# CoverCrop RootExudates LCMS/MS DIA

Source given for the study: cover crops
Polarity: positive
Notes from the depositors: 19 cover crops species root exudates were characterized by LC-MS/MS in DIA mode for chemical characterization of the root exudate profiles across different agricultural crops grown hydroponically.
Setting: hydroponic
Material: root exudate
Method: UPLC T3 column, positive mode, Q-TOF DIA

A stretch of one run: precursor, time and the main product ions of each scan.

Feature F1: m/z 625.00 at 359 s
strong (>30%): 114.091 149.023 207.065 211.112 229.047 240.175 244.206 252.175 254.190 256.206 389.250 403.100 432.383 486.271 563.304
medium (5-30%): 84.960 91.054 100.112 105.070 112.113 115.054 119.086 128.064 201.047 210.149 228.162 258.222 266.193 268.211 279.094 341.245 395.271 428.351 486.773 513.136 576.383

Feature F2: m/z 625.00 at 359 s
strong (>30%): 114.091 149.023 207.066 211.112 229.047 240.175 244.206 252.175 254.190 256.206 389.250 403.099 486.271 563.304
medium (5-30%): 84.960 91.054 100.112 105.070 115.055 119.086 128.063 145.101 201.047 210.147 227.177 228.161 258.221 268.211 279.093 341.244 395.269 428.351 432.382 486.772 551.339 576.384

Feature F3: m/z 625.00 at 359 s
strong (>30%): 114.091 149.023 207.066 211.112 240.175 244.206 252.175 254.190 256.206 389.251 428.351 486.271
medium (5-30%): 91.054 105.070 107.086 115.055 119.086 128.063 129.069 131.086 133.100 143.085 145.101 157.101 171.116 210.148 227.178 228.162 229.048 253.177 390.256 395.269 403.100 486.775 563.304 576.384

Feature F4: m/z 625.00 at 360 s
strong (>30%): 114.092 211.112 244.206 252.175 254.191 256.206 389.251 428.352
medium (5-30%): 91.055 105.070 107.086 115.054 119.085 128.063 129.069 131.085 133.100 143.086 145.101 149.024 159.116 171.116 207.066 210.148 227.178 240.174 267.211 268.212 285.221 390.254 429.355 486.272 519.279 563.303 576.385 576.887

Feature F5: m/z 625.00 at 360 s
strong (>30%): 114.091 211.112 252.175 389.251 428.352
medium (5-30%): 91.054 105.071 115.055 119.086 128.063 129.069 131.086 133.101 145.101 147.117 149.024 157.101 171.115 207.066 210.146 227.179 228.163 236.143 238.159 240.176 244.206 254.191 256.206 268.211 285.221 390.255 429.355 519.277 563.303 576.383 576.886

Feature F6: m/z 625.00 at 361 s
strong (>30%): 114.092 211.112 252.175 389.251 428.352 429.355
medium (5-30%): 91.055 105.070 115.055 119.086 128.063 131.085 145.101 149.024 157.100 171.115 207.066 210.147 227.178 228.161 236.143 238.158 240.175 244.206 254.190 256.206 268.213 278.154 285.221 294.186 310.181 390.254 439.258 563.303 576.384 576.886

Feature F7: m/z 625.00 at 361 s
strong (>30%): 114.092 211.112 310.180 389.251 428.352
medium (5-30%): 91.054 105.070 119.086 149.023 196.090 201.047 207.066 210.148 212.116 227.176 228.161 238.158 240.174 244.206 252.175 254.190 256.206 268.212 278.154 279.093 279.161 291.157 294.185 311.182 390.254 429.355 430.363 439.258 563.304 576.385 576.886

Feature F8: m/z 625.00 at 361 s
strong (>30%): 114.092 211.112 278.154 294.185 310.180 389.251 428.352
medium (5-30%): 112.113 149.023 152.062 207.066 210.147 212.115 228.161 236.108 238.160 240.174 244.206 252.175 254.191 256.206 268.211 279.094 279.160 291.157 295.188 311.183 337.178 390.254 429.355 430.367 439.258 458.363 563.304 576.384 576.887

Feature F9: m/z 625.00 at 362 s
strong (>30%): 114.091 211.112 278.154 294.186 310.180 389.251 428.351
medium (5-30%): 112.112 133.064 135.045 149.023 176.070 207.066 210.148 212.115 216.067 228.164 236.108 240.175 244.206 252.174 254.190 256.207 279.161 291.157 295.121 295.188 311.183 324.124 390.255 429.355 430.367 493.168 563.303 576.385 576.887

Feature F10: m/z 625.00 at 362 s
strong (>30%): 114.092 211.112 278.154 294.185 310.181 389.251
medium (5-30%): 133.064 135.044 149.024 176.071 210.147 212.116 216.067 240.175 244.206 252.174 254.191 256.206 266.173 279.161 280.098 291.157 295.121 295.188 311.183 324.123 338.211 390.255 428.351 430.367 471.184 493.168 563.304 576.385 576.887 601.188

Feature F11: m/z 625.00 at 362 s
strong (>30%): 211.112 310.181 338.211 389.251 601.189
medium (5-30%): 91.055 114.091 133.065 135.044 149.024 176.071 188.071 212.116 216.066 240.175 244.206 252.175 254.191 256.206 266.176 278.154 279.161 280.098 282.139 294.185 295.121 311.183 324.123 339.215 390.255 430.368 471.185 493.169 563.303 576.384 602.192

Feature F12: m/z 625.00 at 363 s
strong (>30%): 211.112 338.211 389.251 601.189
medium (5-30%): 91.054 114.092 133.065 135.044 149.024 176.071 188.070 212.116 216.066 222.128 240.174 244.206 252.175 254.191 256.206 266.176 278.154 280.097 282.139 294.185 295.120 310.180 324.124 337.178 339.215 390.254 430.368 471.184 493.169 563.303 576.383 602.192

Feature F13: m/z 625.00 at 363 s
strong (>30%): 211.112 338.211 389.251 601.189
medium (5-30%): 91.055 114.091 133.065 135.044 149.024 176.070 188.071 196.088 210.147 212.116 216.066 222.128 240.175 244.206 252.175 254.191 256.206 266.177 280.098 295.121 310.180 324.124 337.178 339.214 390.255 471.183 493.169 508.284 563.303 576.384 576.885 602.193

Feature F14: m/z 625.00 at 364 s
strong (>30%): 211.112 222.128 338.211 389.251 601.189
medium (5-30%): 114.092 135.044 149.024 153.070 196.090 207.066 207.105 210.149 212.116 223.133 236.142 240.175 244.206 252.174 254.191 256.206 265.109 266.190 337.178 339.215 340.228 341.243 390.255 493.168 508.286 508.786 549.288 563.303 576.384 602.193 603.197

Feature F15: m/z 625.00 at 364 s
strong (>30%): 211.112 222.128 254.191 389.251 601.189
medium (5-30%): 114.092 135.044 149.024 196.089 207.066 207.105 210.149 212.116 223.133 228.161 236.143 240.174 244.206 252.175 255.195 256.206 258.222 266.189 337.178 338.211 340.227 341.237 353.173 390.255 493.169 508.285 508.787 549.289 563.303 576.384 602.193

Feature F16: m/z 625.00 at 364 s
strong (>30%): 114.092 211.112 222.128 254.191 340.227 389.251 549.288 601.189
medium (5-30%): 135.044 149.024 152.062 153.069 196.089 207.106 208.110 210.148 212.115 223.133 228.161 236.143 238.159 240.175 244.206 252.175 256.206 258.222 266.189 337.177 338.211 341.235 353.172 390.254 493.168 508.285 576.386 602.193

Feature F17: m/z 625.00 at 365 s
strong (>30%): 114.092 211.112 222.128 254.192 340.228 389.252 601.190
medium (5-30%): 133.065 135.044 149.024 152.062 153.070 176.071 196.090 207.107 208.111 210.148 212.116 223.131 228.162 236.144 238.160 240.175 244.207 252.175 256.206 258.222 295.121 337.178 341.234 353.174 390.255 493.168 508.285 549.289 576.386

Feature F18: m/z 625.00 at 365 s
strong (>30%): 114.092 211.112 222.128 340.228 389.252
medium (5-30%): 133.064 135.045 152.062 153.070 176.070 196.089 207.107 208.111 210.148 212.116 223.133 228.163 236.143 240.175 244.206 252.175 254.191 256.206 258.222 266.193 268.210 295.120 337.178 341.235 353.173 390.255 493.168 549.287 563.304 576.386 601.189

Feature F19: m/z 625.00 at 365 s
strong (>30%): 114.092 211.112 222.128 389.252
medium (5-30%): 135.045 152.063 153.069 165.070 196.090 207.106 208.110 210.148 212.115 223.132 228.162 229.124 236.144 240.175 244.206 252.175 254.191 256.206 258.222 268.210 337.178 340.228 341.237 353.174 390.254 410.235 412.286 493.168 563.304 576.384 607.330 610.944

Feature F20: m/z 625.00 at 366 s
strong (>30%): 114.092 211.112 222.128 389.251
medium (5-30%): 152.062 153.069 165.071 196.089 207.105 208.110 210.148 212.115 223.132 228.160 229.125 236.144 240.175 244.207 252.174 254.190 256.206 258.222 266.191 279.095 337.178 340.228 341.241 353.172 390.256 409.249 410.236 412.284 493.168 519.279 563.304 576.385

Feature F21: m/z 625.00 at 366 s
strong (>30%): 211.112 222.128
medium (5-30%): 114.092 115.055 128.063 152.062 153.069 165.070 196.090 201.048 207.066 207.105 210.149 212.116 223.133 228.161 229.123 240.174 244.206 252.175 254.191 256.206 258.222 266.192 268.210 279.095 337.178 338.184 389.251 409.248 410.239 412.286 563.303 576.384 610.944 619.438

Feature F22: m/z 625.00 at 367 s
strong (>30%): 114.092 211.112 222.128
medium (5-30%): 91.054 115.054 119.086 128.063 152.062 153.070 165.071 196.089 201.048 210.149 212.115 228.160 229.124 240.175 244.206 252.175 254.191 256.207 258.222 266.193 268.209 279.095 337.178 369.167 387.236 389.251 409.248 410.242 416.317 563.305 576.386 607.330 619.440

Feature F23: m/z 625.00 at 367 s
strong (>30%): 114.092 211.112 369.167
medium (5-30%): 91.054 100.112 105.070 115.055 128.063 152.062 196.089 210.149 212.115 222.128 228.160 240.174 244.206 252.175 254.191 256.206 258.221 266.192 279.094 337.179 387.234 389.250 409.249 410.246 416.316 428.352 430.366 519.278 563.302 576.385 607.329 619.440 620.442

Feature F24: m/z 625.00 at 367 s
strong (>30%): 114.092 211.112 252.175 369.167 428.353 430.368 607.331 619.441
medium (5-30%): 91.054 115.055 128.063 210.148 212.116 222.129 228.162 240.174 241.086 244.207 254.190 256.207 258.222 266.191 268.211 337.178 370.172 387.234 389.251 396.254 409.249 416.317 456.348 506.356 530.298 563.305 576.385 608.335

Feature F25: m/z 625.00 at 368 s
strong (>30%): 114.092 211.112 252.175 254.191 256.206 369.167 428.352 430.367 506.356 607.330
medium (5-30%): 91.055 115.055 128.063 152.063 201.047 210.149 228.162 240.174 241.087 244.206 258.221 266.191 268.210 370.171 387.234 396.253 427.267 429.356 431.372 456.347 507.360 530.297 563.303 576.384 608.333 619.440

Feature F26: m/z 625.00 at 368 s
strong (>30%): 114.092 211.112 369.168 428.352 430.367 506.356 607.330
medium (5-30%): 100.113 115.055 128.063 152.062 210.148 212.116 228.161 234.128 240.174 241.087 242.192 244.206 252.175 254.191 256.205 258.221 266.193 268.209 368.222 387.235 396.254 427.267 429.356 507.359 530.297 530.799 563.303 576.386 608.335

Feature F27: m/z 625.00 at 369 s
strong (>30%): 114.092 211.112 254.191 368.222 428.352 506.356 607.329
medium (5-30%): 84.960 91.055 100.112 128.063 196.170 201.047 210.148 212.116 228.161 234.127 240.175 241.087 244.206 252.175 256.206 258.222 266.192 304.098 369.168 369.225 387.235 396.253 427.267 429.356 430.365 433.277 530.298 563.303 576.386

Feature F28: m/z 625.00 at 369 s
strong (>30%): 114.091 211.112 234.128 252.175 254.191 368.222 428.352 607.329
medium (5-30%): 84.960 100.113 128.063 210.147 212.116 228.161 240.174 244.205 256.206 258.221 266.192 270.223 279.094 304.097 350.211 369.168 369.225 387.234 427.266 429.354 430.365 433.276 506.357 530.297 563.305 576.384 576.886 619.440

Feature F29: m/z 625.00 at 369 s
strong (>30%): 114.092 211.112 234.128 254.191 350.211 368.222 427.266 428.352 607.331 619.440
medium (5-30%): 91.054 100.113 115.055 128.063 152.063 196.171 201.047 210.148 212.115 228.162 240.174 244.207 252.175 256.206 258.221 266.193 268.210 270.222 279.096 341.244 351.214 369.225 387.234 433.279 563.304 576.385

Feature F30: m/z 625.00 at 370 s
strong (>30%): 114.092 211.112 254.191 350.212 368.222 427.266 607.331 619.440
medium (5-30%): 84.960 91.054 100.112 115.054 196.169 210.148 212.116 228.162 234.128 240.174 242.191 244.206 252.175 256.206 258.222 266.191 268.210 270.222 279.095 351.215 369.224 387.236 428.352 433.279 437.280 576.386 593.316 620.442

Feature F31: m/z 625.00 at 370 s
strong (>30%): 114.092 211.112 254.192 350.212 427.266 437.281 593.314 619.440
medium (5-30%): 84.960 91.055 100.112 128.063 152.063 196.170 201.047 210.148 212.115 228.163 240.175 242.191 252.175 256.206 258.222 266.193 270.222 279.094 299.166 337.178 351.215 368.223 387.236 396.253 433.277 461.142 607.330 620.444

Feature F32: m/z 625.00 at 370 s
strong (>30%): 114.091 211.112 254.191 350.212 427.266 437.279 593.315 619.439
medium (5-30%): 91.055 100.112 115.054 119.086 149.024 210.148 212.115 228.161 240.175 242.190 252.175 256.206 258.222 266.191 268.211 270.222 299.165 327.160 351.215 367.116 396.255 428.351 433.277 438.284 461.142 594.320 607.329 620.442

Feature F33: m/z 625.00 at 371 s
strong (>30%): 114.092 211.112 254.191 437.280 461.142 593.315 619.440
medium (5-30%): 84.960 91.055 100.112 105.070 115.055 128.064 149.024 152.062 210.148 212.116 240.175 252.175 256.206 258.222 265.107 266.194 270.222 279.095 299.166 327.159 337.177 350.211 367.117 396.254 427.267 428.352 433.275 607.330 620.442

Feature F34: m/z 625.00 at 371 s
strong (>30%): 114.092 211.112 254.191 461.142
medium (5-30%): 91.055 100.113 105.071 115.055 119.086 128.063 149.024 152.062 207.066 210.148 212.116 228.160 240.175 252.175 256.206 258.222 265.108 266.192 268.208 270.222 299.165 327.160 329.137 367.118 369.167 427.266 433.277 437.279 462.146 593.314 607.329 619.439

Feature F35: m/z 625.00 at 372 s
strong (>30%): 114.092 211.112 329.136 369.167 461.142
medium (5-30%): 91.054 105.070 115.054 119.086 128.063 149.024 152.062 153.069 165.070 196.089 207.065 210.149 212.115 215.094 247.058 252.175 254.191 256.206 258.222 265.108 266.193 270.221 281.115 299.165 337.178 427.266 433.277 437.280 462.145 552.312 607.329

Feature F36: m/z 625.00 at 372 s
strong (>30%): 114.092 211.112 329.136 369.167 461.142
medium (5-30%): 91.055 105.070 115.054 128.062 141.070 149.023 152.062 153.069 155.086 165.070 196.090 197.096 207.066 212.115 215.093 247.059 252.175 254.190 256.206 258.221 265.107 266.192 270.222 281.115 330.140 381.130 427.267 433.276 462.145 552.311 607.329

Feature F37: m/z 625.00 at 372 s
strong (>30%): 114.092 211.112 329.136 369.167 461.141
medium (5-30%): 91.054 115.055 128.062 129.069 141.070 149.023 152.062 153.070 155.086 165.070 197.096 207.066 212.116 215.092 225.092 247.058 252.175 254.190 256.205 258.222 265.107 266.192 270.223 281.116 330.140 337.178 381.131 427.266 462.145 552.311 563.301

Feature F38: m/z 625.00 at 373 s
strong (>30%): 114.091 211.112 329.136 461.142
medium (5-30%): 91.055 105.070 115.054 128.062 141.070 149.024 152.062 153.069 155.085 196.089 197.095 207.066 212.116 215.093 247.058 252.175 254.190 256.206 258.221 265.108 266.193 270.222 294.185 330.140 369.167 376.263 381.131 427.266 449.215 462.145 552.310 563.303

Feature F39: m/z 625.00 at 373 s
strong (>30%): 211.112 329.136 461.141
medium (5-30%): 91.055 114.092 115.055 128.063 149.024 152.062 153.070 155.086 165.070 196.089 207.066 212.115 215.092 247.058 252.175 254.190 256.206 258.222 265.107 266.192 270.222 294.185 324.232 330.139 337.179 369.166 376.264 381.131 427.266 449.216 451.296 462.145 607.330

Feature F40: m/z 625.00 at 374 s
strong (>30%): 211.112 324.232 329.136 461.142
medium (5-30%): 91.054 114.091 128.063 149.024 152.062 207.066 212.116 215.092 247.058 252.175 254.191 258.221 265.108 266.191 270.222 294.185 325.236 330.140 367.152 376.263 427.266 451.295 462.145 607.330
weak (<5%): 115.054 153.070 196.090 256.207 337.177 619.438
